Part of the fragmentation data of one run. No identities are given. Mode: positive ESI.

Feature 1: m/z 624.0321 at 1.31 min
Mass & norm. int. \\
477.9883 & 6 \\
540.0049 & 12 \\
558.0140 & 5 \\
622.0284 & 100 \\

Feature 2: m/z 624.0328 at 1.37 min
Mass & norm. int. \\
477.9889 & 5 \\
540.0049 & 14 \\
558.0143 & 6 \\
622.0287 & 100 \\

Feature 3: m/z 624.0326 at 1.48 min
Mass & norm. int. \\
477.9882 & 5 \\
540.0046 & 12 \\
558.0156 & 4 \\
622.0286 & 100 \\

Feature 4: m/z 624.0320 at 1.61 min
Mass & norm. int. \\
477.9869 & 6 \\
540.0048 & 15 \\
558.0167 & 5 \\
622.0289 & 100 \\

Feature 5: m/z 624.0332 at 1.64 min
Mass & norm. int. \\
477.9876 & 6 \\
540.0041 & 13 \\
622.0286 & 100 \\

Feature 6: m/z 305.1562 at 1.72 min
Mass & norm. int. \\
72.0235 & 13 \\
107.0841 & 11 \\
108.0779 & 9 \\
128.0362 & 10 \\
133.9579 & 9 \\
136.0760 & 9 \\
138.9805 & 10 \\
139.9923 & 10 \\
145.9027 & 13 \\
152.0374 & 11 \\
156.9573 & 10 \\
160.8763 & 9 \\
170.0493 & 10 \\
172.9806 & 11 \\
176.9856 & 19 \\
178.9267 & 11 \\
179.0038 & 10 \\
180.9077 & 12 \\
187.9750 & 10 \\
188.0622 & 12 \\
189.1842 & 10 \\
190.0558 & 10 \\
190.8694 & 10 \\
202.8722 & 11 \\
203.8246 & 9 \\
204.9955 & 11 \\
208.0652 & 9 \\
219.9176 & 10 \\
226.8965 & 9 \\
235.0651 & 11 \\
236.9033 & 10 \\
241.1566 & 13 \\
260.8868 & 10 \\
263.9071 & 19 \\
284.0331 & 12 \\
305.1551 & 100 \\

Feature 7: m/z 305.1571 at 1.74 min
Mass & norm. int. \\
117.0735 & 7 \\
121.1016 & 9 \\
123.0806 & 7 \\
151.9892 & 7 \\
152.0431 & 9 \\
154.9417 & 7 \\
158.9233 & 7 \\
163.0266 & 7 \\
164.9995 & 8 \\
168.1345 & 10 \\
170.0484 & 12 \\
171.0596 & 12 \\
172.0438 & 9 \\
172.8582 & 8 \\
172.9994 & 9 \\
173.0438 & 8 \\
173.8728 & 7 \\
178.0477 & 7 \\
179.8719 & 8 \\
185.9284 & 11 \\
186.1318 & 8 \\
189.0476 & 8 \\
190.0499 & 7 \\
190.8692 & 7 \\
192.9458 & 9 \\
206.8840 & 7 \\
214.1633 & 7 \\
216.8743 & 8 \\
235.8674 & 7 \\
237.8804 & 7 \\
240.0098 & 9 \\
242.8899 & 7 \\
243.2136 & 7 \\
264.8769 & 8 \\
285.8854 & 9 \\
305.1579 & 100 \\

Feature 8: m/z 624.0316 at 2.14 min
Mass & norm. int. \\
393.9697 & 4 \\
477.9888 & 5 \\
540.0051 & 15 \\
558.0150 & 5 \\
622.0289 & 100 \\

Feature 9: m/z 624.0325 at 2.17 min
Mass & norm. int. \\
477.9876 & 5 \\
540.0051 & 12 \\
622.0283 & 100 \\

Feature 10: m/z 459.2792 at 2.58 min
Mass & norm. int. \\
129.1008 & 20 \\
130.0813 & 8 \\
159.0387 & 9 \\
159.0901 & 17 \\
165.0992 & 10 \\
172.1456 & 9 \\
179.0624 & 9 \\
193.1226 & 8 \\
194.1211 & 11 \\
197.0316 & 8 \\
202.1086 & 13 \\
203.0536 & 9 \\
211.1399 & 9 \\
212.1188 & 100 \\
213.0217 & 8 \\
213.0856 & 12 \\
213.1178 & 13 \\
215.1480 & 9 \\
219.0372 & 8 \\
235.0409 & 9 \\
237.0443 & 10 \\
237.1055 & 9 \\
239.0008 & 9 \\
271.9699 & 8 \\
282.1570 & 9 \\
285.1298 & 9 \\
289.1381 & 9 \\
290.9967 & 13 \\
291.9435 & 9 \\
296.2010 & 12 \\
302.9996 & 9 \\
309.3473 & 9 \\
322.9861 & 9 \\
337.0577 & 10 \\
414.9844 & 9 \\
433.0134 & 9 \\

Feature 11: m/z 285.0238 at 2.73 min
Mass & norm. int. \\
92.0494 & 19 \\
108.0450 & 100 \\
109.0475 & 7 \\
130.0168 & 14 \\
156.0119 & 69 \\
157.0140 & 5 \\

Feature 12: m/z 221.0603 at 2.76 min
Mass & norm. int. \\
71.8878 & 5 \\
103.8721 & 5 \\
105.0423 & 4 \\
107.0613 & 15 \\
108.0427 & 6 \\
108.0683 & 71 \\
109.0724 & 7 \\
120.9542 & 5 \\
121.0986 & 5 \\
137.0578 & 5 \\
137.9669 & 5 \\
139.0149 & 5 \\
144.0733 & 5 \\
148.0153 & 5 \\
150.0025 & 5 \\
156.0142 & 5 \\
157.0601 & 5 \\
159.0800 & 17 \\
167.9636 & 10 \\
169.0658 & 15 \\
170.0726 & 8 \\
171.0797 & 5 \\
184.0744 & 13 \\
185.0835 & 64 \\
185.9756 & 27 \\
186.0901 & 100 \\
186.1287 & 5 \\
186.9809 & 5 \\
187.0903 & 12 \\
196.0918 & 5 \\
203.9540 & 5 \\
203.9843 & 14 \\
204.0143 & 5 \\
204.0398 & 6 \\
217.0085 & 5 \\
221.0611 & 26 \\

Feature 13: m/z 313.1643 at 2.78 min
Mass & norm. int. \\
94.0605 & 7 \\
97.8888 & 8 \\
111.0792 & 7 \\
113.0299 & 7 \\
127.0227 & 9 \\
130.0311 & 7 \\
131.0350 & 11 \\
132.9702 & 7 \\
135.0796 & 6 \\
137.0943 & 13 \\
170.0771 & 8 \\
171.0325 & 13 \\
172.0765 & 7 \\
176.1050 & 7 \\
177.0956 & 6 \\
181.0848 & 11 \\
182.0903 & 8 \\
183.0623 & 11 \\
184.7825 & 8 \\
191.1073 & 10 \\
195.1085 & 9 \\
199.0137 & 8 \\
205.0409 & 100 \\
206.0418 & 20 \\
208.1457 & 6 \\
213.9936 & 8 \\
227.0363 & 7 \\
238.0021 & 6 \\
248.9723 & 8 \\
255.1705 & 7 \\
265.1584 & 7 \\
284.9997 & 22 \\
299.8203 & 6 \\
311.1573 & 12 \\
311.1802 & 8 \\
313.1617 & 8 \\

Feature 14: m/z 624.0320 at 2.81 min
Mass & norm. int. \\
477.9869 & 6 \\
540.0050 & 14 \\
558.0162 & 4 \\
622.0289 & 100 \\

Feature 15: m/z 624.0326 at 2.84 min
Mass & norm. int. \\
477.9877 & 6 \\
540.0045 & 13 \\
558.0160 & 4 \\
622.0288 & 100 \\

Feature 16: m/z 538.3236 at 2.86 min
Mass & norm. int. \\
115.0819 & 33 \\
124.0770 & 37 \\
133.0880 & 100 \\
138.9408 & 36 \\
144.0789 & 33 \\
147.0359 & 33 \\
155.0952 & 35 \\
179.1423 & 32 \\
180.0661 & 37 \\
187.1011 & 34 \\
187.7953 & 44 \\
191.0701 & 37 \\
193.0797 & 37 \\
201.1258 & 35 \\
207.9921 & 39 \\
211.0593 & 35 \\
234.1671 & 40 \\
265.1100 & 40 \\
273.0299 & 35 \\
285.1400 & 42 \\
293.0941 & 36 \\
296.1874 & 33 \\
304.9787 & 34 \\
307.1529 & 33 \\
309.1685 & 58 \\
314.1274 & 33 \\
327.1111 & 42 \\
336.1862 & 40 \\
337.0724 & 36 \\
343.1578 & 34 \\
346.1839 & 36 \\
349.1638 & 35 \\
416.9792 & 33 \\
460.2150 & 43 \\
535.2900 & 36 \\
535.7978 & 55 \\

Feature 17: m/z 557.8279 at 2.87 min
Mass & norm. int. \\
124.0795 & 31 \\
133.0624 & 24 \\
133.0849 & 100 \\
137.0866 & 16 \\
144.0121 & 15 \\
144.0766 & 28 \\
146.0878 & 16 \\
147.1131 & 16 \\
152.0579 & 18 \\
161.1010 & 20 \\
166.0867 & 16 \\
177.1117 & 40 \\
184.0730 & 23 \\
198.1130 & 15 \\
210.1189 & 16 \\
217.1351 & 16 \\
224.0403 & 15 \\
227.0598 & 30 \\
233.0673 & 17 \\
242.9723 & 17 \\
243.0652 & 18 \\
245.0694 & 40 \\
263.0805 & 20 \\
263.1265 & 16 \\
265.0712 & 23 \\
269.1299 & 15 \\
271.0791 & 22 \\
281.1296 & 21 \\
289.0402 & 18 \\
311.1084 & 16 \\
327.1399 & 23 \\
345.1244 & 16 \\
366.1470 & 16 \\
367.0528 & 18 \\
384.6670 & 15 \\
415.1596 & 25 \\

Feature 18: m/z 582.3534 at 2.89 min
Mass & norm. int. \\
102.0683 & 87 \\
117.0917 & 16 \\
129.1034 & 27 \\
133.0865 & 100 \\
155.0987 & 22 \\
157.0657 & 16 \\
166.0986 & 15 \\
166.9987 & 15 \\
177.1129 & 69 \\
185.0907 & 24 \\
185.9950 & 15 \\
195.0820 & 15 \\
221.0883 & 16 \\
221.1365 & 18 \\
227.0619 & 22 \\
241.0661 & 15 \\
266.0644 & 15 \\
273.0287 & 15 \\
277.1001 & 17 \\
282.1024 & 15 \\
295.1591 & 19 \\
307.1643 & 15 \\
317.0042 & 29 \\
327.1891 & 16 \\
332.1046 & 15 \\
337.1703 & 16 \\
337.2027 & 16 \\
341.1491 & 16 \\
349.1702 & 15 \\
372.0269 & 17 \\
395.0904 & 16 \\
399.0475 & 16 \\
423.2567 & 15 \\
430.2581 & 16 \\
436.5357 & 15 \\
477.1516 & 16 \\

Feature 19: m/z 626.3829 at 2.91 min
Mass & norm. int. \\
102.0684 & 4 \\
124.0817 & 4 \\
133.0862 & 12 \\
144.0737 & 4 \\
155.1002 & 6 \\
177.1130 & 4 \\
210.1188 & 5 \\
310.9548 & 4 \\
540.0132 & 6 \\
541.0149 & 13 \\
542.0213 & 5 \\
559.0229 & 6 \\
623.0379 & 100 \\
624.0413 & 24 \\

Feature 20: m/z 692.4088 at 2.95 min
Mass & norm. int. \\
102.0660 & 41 \\
120.0816 & 39 \\
124.0765 & 31 \\
127.0344 & 24 \\
131.0764 & 24 \\
133.0846 & 87 \\
155.0945 & 45 \\
159.0012 & 28 \\
166.0856 & 23 \\
175.1280 & 23 \\
177.1105 & 100 \\
179.0349 & 23 \\
179.1067 & 24 \\
181.1315 & 23 \\
196.0858 & 24 \\
199.1232 & 42 \\
210.1120 & 22 \\
232.1252 & 47 \\
255.1226 & 27 \\
258.0966 & 25 \\
267.1151 & 23 \\
318.1264 & 22 \\
319.1093 & 24 \\
345.2321 & 24 \\
345.8861 & 32 \\
348.1486 & 24 \\
371.3705 & 27 \\
403.1346 & 22 \\
511.6168 & 25 \\
539.9888 & 35 \\
550.7969 & 23 \\
592.1795 & 22 \\
622.0191 & 27 \\
644.0088 & 29 \\
657.7569 & 22 \\
689.8666 & 23 \\

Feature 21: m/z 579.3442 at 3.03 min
Mass & norm. int. \\
102.0665 & 21 \\
111.0716 & 14 \\
117.0933 & 14 \\
124.0791 & 15 \\
125.0798 & 13 \\
133.0853 & 100 \\
139.0075 & 16 \\
144.0763 & 17 \\
146.0706 & 14 \\
146.0939 & 25 \\
155.1030 & 13 \\
160.0025 & 14 \\
165.0784 & 14 \\
166.0939 & 19 \\
175.0734 & 15 \\
177.1103 & 54 \\
184.0303 & 15 \\
196.0911 & 22 \\
207.7882 & 14 \\
221.1358 & 23 \\
258.1487 & 15 \\
267.1134 & 13 \\
277.1375 & 14 \\
301.1611 & 15 \\
309.1675 & 18 \\
321.0557 & 16 \\
357.1897 & 13 \\
369.0808 & 14 \\
377.1941 & 13 \\
393.9969 & 14 \\
398.9444 & 14 \\
437.2394 & 15 \\
442.0476 & 16 \\
467.5005 & 15 \\
500.0580 & 17 \\
551.3354 & 14 \\

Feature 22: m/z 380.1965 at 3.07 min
Mass & norm. int. \\
92.0484 & 7 \\
98.1065 & 7 \\
104.0473 & 6 \\
106.0787 & 7 \\
125.0468 & 8 \\
125.0979 & 7 \\
131.0954 & 6 \\
137.0564 & 12 \\
140.1058 & 36 \\
145.0430 & 6 \\
158.1167 & 34 \\
161.0619 & 8 \\
167.0409 & 7 \\
173.0518 & 7 \\
195.0910 & 100 \\
196.0987 & 11 \\
197.1200 & 7 \\
208.1132 & 6 \\
212.1183 & 21 \\
223.0909 & 7 \\
225.0948 & 7 \\
238.0983 & 7 \\
243.0672 & 6 \\
245.0683 & 8 \\
251.1232 & 6 \\
259.0844 & 6 \\
263.1490 & 7 \\
265.1056 & 10 \\
295.1911 & 8 \\
313.9443 & 9 \\
315.1677 & 7 \\
326.9817 & 6 \\
334.1592 & 8 \\
348.1692 & 7 \\
362.1901 & 11 \\
380.1969 & 85 \\

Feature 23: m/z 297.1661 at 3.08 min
Mass & norm. int. \\
78.1106 & 11 \\
117.9585 & 11 \\
121.1083 & 12 \\
127.0531 & 10 \\
127.0710 & 10 \\
133.0623 & 16 \\
149.0860 & 10 \\
152.0007 & 14 \\
160.0498 & 14 \\
163.0699 & 10 \\
163.1103 & 10 \\
179.9960 & 38 \\
180.0234 & 20 \\
180.9962 & 11 \\
181.0875 & 14 \\
181.9931 & 22 \\
195.0883 & 10 \\
198.0038 & 30 \\
199.0262 & 10 \\
200.9827 & 10 \\
201.0213 & 15 \\
207.0357 & 11 \\
207.9891 & 81 \\
209.9896 & 19 \\
211.0882 & 11 \\
223.1724 & 11 \\
226.0015 & 29 \\
227.9954 & 17 \\
229.0547 & 12 \\
238.0000 & 100 \\
238.9990 & 21 \\
239.1731 & 10 \\
239.9984 & 25 \\
256.0407 & 17 \\
263.1298 & 13 \\
293.0757 & 11 \\

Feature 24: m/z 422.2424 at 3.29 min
Mass & norm. int. \\
91.0561 & 6 \\
97.0252 & 7 \\
119.0602 & 9 \\
139.0027 & 6 \\
166.9433 & 5 \\
175.1117 & 6 \\
192.1367 & 9 \\
193.1223 & 7 \\
194.1256 & 6 \\
195.0923 & 8 \\
210.1470 & 13 \\
211.1350 & 10 \\
212.1178 & 100 \\
213.1193 & 17 \\
213.1444 & 9 \\
235.1286 & 7 \\
248.1174 & 6 \\
250.1267 & 6 \\
260.1616 & 7 \\
280.0974 & 5 \\
295.1933 & 5 \\
314.2190 & 4 \\
338.9838 & 5 \\
402.2115 & 8 \\
404.2185 & 5 \\
420.2243 & 21 \\
422.2419 & 70 \\

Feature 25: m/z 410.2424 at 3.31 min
Mass & norm. int. \\
58.9155 & 5 \\
113.0587 & 5 \\
119.0578 & 8 \\
129.1047 & 6 \\
133.0690 & 5 \\
135.8743 & 5 \\
137.0564 & 5 \\
140.0043 & 5 \\
149.0579 & 5 \\
152.0825 & 7 \\
153.0498 & 5 \\
154.1211 & 23 \\
172.1308 & 53 \\
173.1364 & 6 \\
176.9753 & 8 \\
180.1361 & 5 \\
188.0488 & 5 \\
195.0904 & 66 \\
196.0949 & 9 \\
196.9313 & 5 \\
201.1322 & 6 \\
202.0014 & 6 \\
205.0954 & 5 \\
212.1186 & 18 \\
216.1701 & 10 \\
218.9638 & 6 \\
246.1462 & 5 \\
248.1607 & 13 \\
262.9912 & 5 \\
264.1134 & 7 \\
271.0399 & 5 \\
295.1887 & 7 \\
331.2192 & 5 \\
339.2144 & 9 \\
376.2035 & 5 \\
410.2444 & 100 \\

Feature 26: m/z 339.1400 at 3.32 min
Mass & norm. int. \\
94.0636 & 9 \\
104.0514 & 8 \\
105.0698 & 9 \\
106.0621 & 13 \\
119.0601 & 29 \\
120.0627 & 22 \\
123.1491 & 8 \\
133.0784 & 8 \\
139.0041 & 7 \\
140.0067 & 8 \\
148.0787 & 13 \\
149.0409 & 7 \\
150.0984 & 8 \\
153.0213 & 10 \\
161.0331 & 7 \\
162.0966 & 7 \\
176.1064 & 8 \\
176.1411 & 8 \\
189.9782 & 8 \\
195.0473 & 8 \\
195.0918 & 100 \\
196.0948 & 19 \\
204.1385 & 80 \\
205.1459 & 25 \\
209.0779 & 20 \\
211.9787 & 7 \\
212.1161 & 75 \\
212.8507 & 8 \\
213.1228 & 28 \\
222.1049 & 8 \\
236.1150 & 8 \\
237.9757 & 9 \\
249.1182 & 7 \\
255.1368 & 8 \\
322.1994 & 8 \\
329.1853 & 8 \\

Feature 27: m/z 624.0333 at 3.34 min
Mass & norm. int. \\
477.9882 & 5 \\
540.0042 & 11 \\
622.0287 & 100 \\

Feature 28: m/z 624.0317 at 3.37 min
Mass & norm. int. \\
477.9879 & 5 \\
540.0046 & 15 \\
558.0146 & 5 \\
622.0287 & 100 \\

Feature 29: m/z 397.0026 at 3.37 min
Mass & norm. int. \\
115.9644 & 5 \\
127.9914 & 5 \\
130.0165 & 9 \\
133.0394 & 6 \\
139.0735 & 5 \\
141.0446 & 8 \\
142.0580 & 6 \\
143.0620 & 6 \\
154.9418 & 5 \\
160.0758 & 5 \\
165.0558 & 5 \\
169.0618 & 19 \\
170.0624 & 12 \\
184.9920 & 5 \\
203.0275 & 6 \\
204.0309 & 100 \\
205.0364 & 18 \\
206.0300 & 32 \\
207.0309 & 10 \\
212.9145 & 7 \\
220.0256 & 69 \\
221.0281 & 9 \\
222.0226 & 10 \\
229.0938 & 5 \\
251.0825 & 9 \\
259.1179 & 5 \\
267.2018 & 5 \\
267.9949 & 10 \\
282.1405 & 5 \\
299.1725 & 5 \\
313.9549 & 5 \\
327.2298 & 5 \\
350.8746 & 5 \\
373.9720 & 7 \\
394.2148 & 6 \\
397.0022 & 7 \\

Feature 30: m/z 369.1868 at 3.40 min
Mass & norm. int. \\
94.0632 & 38 \\
112.1130 & 59 \\
119.0022 & 39 \\
121.0668 & 42 \\
130.1251 & 44 \\
133.1068 & 41 \\
137.0704 & 49 \\
145.1068 & 40 \\
147.1156 & 47 \\
149.1259 & 39 \\
156.1375 & 53 \\
164.9946 & 40 \\
179.1045 & 57 \\
179.1291 & 51 \\
181.0811 & 64 \\
183.0559 & 60 \\
190.0168 & 41 \\
195.0902 & 100 \\
195.1293 & 48 \\
196.0939 & 72 \\
212.1205 & 93 \\
221.1102 & 40 \\
223.0428 & 39 \\
223.0970 & 51 \\
233.1622 & 40 \\
249.1712 & 57 \\
255.1195 & 57 \\
269.0833 & 45 \\
271.9374 & 42 \\
299.0339 & 39 \\
308.9980 & 49 \\
309.1972 & 38 \\
323.2293 & 41 \\
331.9502 & 48 \\
346.0148 & 39 \\
367.2054 & 58 \\

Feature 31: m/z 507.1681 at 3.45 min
Mass & norm. int. \\
105.0680 & 14 \\
133.0644 & 84 \\
133.0978 & 6 \\
134.0674 & 10 \\
145.0320 & 6 \\
189.0207 & 82 \\
190.0272 & 7 \\
207.0325 & 100 \\
208.0352 & 13 \\
210.1410 & 7 \\
225.0430 & 85 \\
226.0460 & 8 \\
243.0530 & 60 \\
244.0607 & 8 \\
268.0439 & 7 \\
282.0695 & 30 \\
283.0749 & 8 \\
284.0826 & 9 \\
296.0451 & 14 \\
298.0642 & 7 \\
300.0791 & 7 \\
301.0799 & 6 \\
310.0660 & 15 \\
311.0731 & 7 \\
314.0615 & 9 \\
315.0583 & 6 \\
339.0877 & 17 \\
354.0585 & 7 \\
355.0526 & 8 \\
357.0978 & 32 \\
358.1061 & 8 \\
361.0773 & 6 \\
372.0678 & 12 \\
373.0705 & 7 \\
375.1109 & 38 \\
376.1131 & 11 \\

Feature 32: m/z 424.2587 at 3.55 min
Mass & norm. int. \\
94.0627 & 3 \\
109.1222 & 2 \\
118.0628 & 2 \\
119.0598 & 7 \\
123.0410 & 2 \\
143.0025 & 3 \\
149.1294 & 2 \\
150.1247 & 2 \\
151.0058 & 2 \\
168.1371 & 24 \\
169.1387 & 3 \\
186.1472 & 35 \\
187.1516 & 6 \\
187.1830 & 2 \\
195.0913 & 31 \\
195.1207 & 3 \\
196.0943 & 8 \\
212.1147 & 18 \\
213.1212 & 2 \\
219.1080 & 2 \\
230.1762 & 3 \\
236.1149 & 2 \\
243.0870 & 2 \\
244.1677 & 2 \\
245.9279 & 2 \\
262.1800 & 6 \\
269.1745 & 2 \\
322.2032 & 2 \\
327.2730 & 2 \\
332.2253 & 2 \\
336.1958 & 2 \\
363.2234 & 4 \\
364.2307 & 2 \\
396.8953 & 2 \\
422.2424 & 7 \\
424.2580 & 100 \\

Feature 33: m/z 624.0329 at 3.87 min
Mass & norm. int. \\
393.9683 & 5 \\
477.9872 & 7 \\
540.0055 & 15 \\
558.0157 & 4 \\
622.0288 & 100 \\

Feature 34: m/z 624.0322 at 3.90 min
Mass & norm. int. \\
393.9705 & 5 \\
475.9926 & 5 \\
477.9877 & 6 \\
540.0053 & 14 \\
558.0156 & 4 \\
622.0287 & 100 \\

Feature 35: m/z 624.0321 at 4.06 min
Mass & norm. int. \\
477.9885 & 6 \\
540.0048 & 15 \\
558.0164 & 5 \\
622.0287 & 100 \\

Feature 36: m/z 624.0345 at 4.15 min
Mass & norm. int. \\
393.9686 & 5 \\
477.9879 & 5 \\
540.0052 & 15 \\
558.0160 & 5 \\
622.0283 & 100 \\

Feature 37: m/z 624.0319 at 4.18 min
Mass & norm. int. \\
477.9888 & 4 \\
540.0057 & 13 \\
558.0149 & 5 \\
622.0289 & 100 \\

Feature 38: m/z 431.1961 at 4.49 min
Mass & norm. int. \\
105.0691 & 9 \\
107.0835 & 4 \\
133.0636 & 100 \\
134.0686 & 9 \\
162.9216 & 8 \\
195.0887 & 18 \\
220.0855 & 78 \\
221.0891 & 14 \\
237.1129 & 25 \\
256.9010 & 4 \\
279.1187 & 4 \\
297.1334 & 5 \\
313.1440 & 46 \\
314.1483 & 6 \\
431.1972 & 100 \\

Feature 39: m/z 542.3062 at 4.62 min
Mass & norm. int. \\
103.0401 & 6 \\
105.1065 & 5 \\
109.0640 & 5 \\
120.9684 & 5 \\
133.0634 & 9 \\
136.9238 & 7 \\
139.0745 & 5 \\
151.1146 & 5 \\
177.0150 & 5 \\
184.0734 & 100 \\
185.0744 & 5 \\
188.0052 & 5 \\
202.9037 & 5 \\
220.0801 & 5 \\
226.0844 & 5 \\
232.9248 & 6 \\
239.0895 & 12 \\
256.0953 & 18 \\
258.1014 & 8 \\
261.0446 & 7 \\
263.0751 & 7 \\
282.1117 & 5 \\
294.1215 & 6 \\
295.1918 & 6 \\
311.6877 & 5 \\
312.1164 & 10 \\
337.2661 & 5 \\
344.9942 & 6 \\
367.2054 & 6 \\
399.2512 & 5 \\
399.8392 & 5 \\
401.2315 & 11 \\
427.1272 & 5 \\
435.0347 & 5 \\
448.9884 & 5 \\
472.9155 & 5 \\

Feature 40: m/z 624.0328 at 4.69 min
Mass & norm. int. \\
477.9877 & 5 \\
540.0059 & 14 \\
558.0156 & 5 \\
622.0287 & 100 \\

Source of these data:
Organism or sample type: Homo sapiens
MS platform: maXis
Preparation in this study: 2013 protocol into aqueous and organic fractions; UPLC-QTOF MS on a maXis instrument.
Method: organic extract, maXis
Material: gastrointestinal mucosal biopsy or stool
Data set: Human dataset
